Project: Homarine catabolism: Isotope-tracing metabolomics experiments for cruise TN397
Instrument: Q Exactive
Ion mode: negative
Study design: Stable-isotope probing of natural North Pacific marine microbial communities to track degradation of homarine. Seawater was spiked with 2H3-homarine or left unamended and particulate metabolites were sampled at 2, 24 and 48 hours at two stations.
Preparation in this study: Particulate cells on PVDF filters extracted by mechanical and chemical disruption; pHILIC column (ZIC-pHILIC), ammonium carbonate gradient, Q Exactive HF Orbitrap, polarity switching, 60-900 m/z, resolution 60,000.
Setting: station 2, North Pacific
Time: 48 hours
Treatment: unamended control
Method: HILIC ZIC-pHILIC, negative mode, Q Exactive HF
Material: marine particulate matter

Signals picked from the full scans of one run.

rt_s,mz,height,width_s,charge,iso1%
1478,97.0032,1.8e5,69,-,-
1478,109.0145,5.7e4,10,-,-
1478,68.0243,5.5e4,6,-,-
1478,157.0610,5.1e4,19,-,-
1478,196.0722,5.1e4,33,-,-
1478,103.0290,4.7e4,10,-,-
1478,81.0083,4.0e4,5,-,-
1478,117.0448,3.8e4,12,-,-
1479,94.0287,3.1e5,69,-,-
1479,129.0296,2.2e5,78,-,-
1479,66.0166,6.0e4,8,-,-
1479,93.0195,5.4e4,39,-,-
1479,151.0253,5.1e4,14,-,-
1479,110.0369,4.2e4,10,-,-
1479,118.0037,3.9e4,16,-,-
1480,112.0029,1.6e5,38,-,-
1480,174.9405,4.5e4,19,-,-
1481,183.0406,4.0e4,8,-,-
1483,100.0393,2.2e5,69,-,-
1483,172.9762,5.1e4,26,-,-
1483,157.0248,4.2e4,12,-,-
1483,227.0576,3.8e4,6,-,-
1484,119.0241,4.0e5,66,-,-
1484,110.0237,2.6e5,68,-,-
1484,87.0189,2.4e5,82,-,-
1484,97.0282,3.9e4,10,-,-
1485,127.0139,1.4e5,62,-,-
1485,201.0778,6.3e4,47,-,-
1485,176.0572,5.4e4,20,-,-
1485,162.0779,4.0e4,8,-,-
1485,100.0222,3.8e4,21,-,-
1486,76.0028,3.8e5,59,-,-
1486,85.0032,3.3e5,67,-,-
1486,138.0300,3.1e5,70,-,-
1486,101.0345,2.3e5,75,-,-
1486,159.0404,5.2e4,7,-,-
1488,61.0363,6.6e4,12,-,-
1488,187.9303,4.7e4,10,-,-
1489,108.0386,4.5e4,15,-,-
1489,172.0067,3.8e4,10,-,-
